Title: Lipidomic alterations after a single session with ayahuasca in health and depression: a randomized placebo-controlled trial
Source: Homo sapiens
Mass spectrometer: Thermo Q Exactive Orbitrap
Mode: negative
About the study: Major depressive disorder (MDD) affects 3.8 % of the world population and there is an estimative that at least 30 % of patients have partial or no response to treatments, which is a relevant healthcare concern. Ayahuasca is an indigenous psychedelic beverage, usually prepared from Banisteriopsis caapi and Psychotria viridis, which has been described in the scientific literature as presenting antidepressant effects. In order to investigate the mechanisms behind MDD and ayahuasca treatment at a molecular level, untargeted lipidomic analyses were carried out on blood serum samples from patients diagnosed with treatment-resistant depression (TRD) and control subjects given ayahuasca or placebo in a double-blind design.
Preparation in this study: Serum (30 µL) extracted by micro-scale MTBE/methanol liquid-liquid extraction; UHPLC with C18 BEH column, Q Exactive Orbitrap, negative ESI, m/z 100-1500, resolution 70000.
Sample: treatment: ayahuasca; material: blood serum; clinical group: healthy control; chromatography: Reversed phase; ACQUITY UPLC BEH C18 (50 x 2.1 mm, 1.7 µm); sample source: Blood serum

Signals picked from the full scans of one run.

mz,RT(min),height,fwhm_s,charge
772.9735,13.48,1.2e6,17,1
203.9827,13.48,7.1e5,26,-
501.0261,13.48,7.1e5,11,1
443.0150,13.48,5.2e5,11,-
224.9927,13.48,5.2e5,20,-
217.0029,13.50,2.4e8,28,1
201.0254,13.50,4.3e7,26,1
681.0098,13.50,7.5e5,11,1
472.9691,13.50,6.4e5,10,-
756.9952,13.50,5.1e5,15,1
614.9843,13.51,5.1e6,15,1
599.0069,13.51,1.6e6,15,1
343.0369,13.51,1.2e6,16,1
778.9907,13.51,7.6e5,19,-
203.9906,13.51,6.6e5,17,-
674.9929,13.51,6.5e5,12,-
532.9812,13.52,6.0e6,16,1
220.9957,13.52,5.5e6,26,-
690.9703,13.52,1.4e6,14,-
536.9741,13.52,5.2e5,15,-
517.0035,13.53,3.4e6,12,1
686.5685,13.53,1.6e6,3,1
670.5739,13.53,6.7e5,5,-
218.9990,13.56,1.4e6,28,-
264.9460,13.56,5.2e5,19,-
217.0116,13.58,1.2e6,26,-
217.0860,13.58,5.7e5,9,-
234.9755,13.58,5.5e5,21,-
134.8649,13.64,7.6e5,13,-
216.9187,13.64,5.7e5,12,-
132.8678,13.66,1.3e6,15,-
276.9311,13.77,1.1e6,6,-
254.9492,13.77,1.0e6,7,-
194.9280,13.78,1.0e6,6,-
200.9450,13.78,6.2e5,6,-
146.9659,13.80,1.9e7,14,-
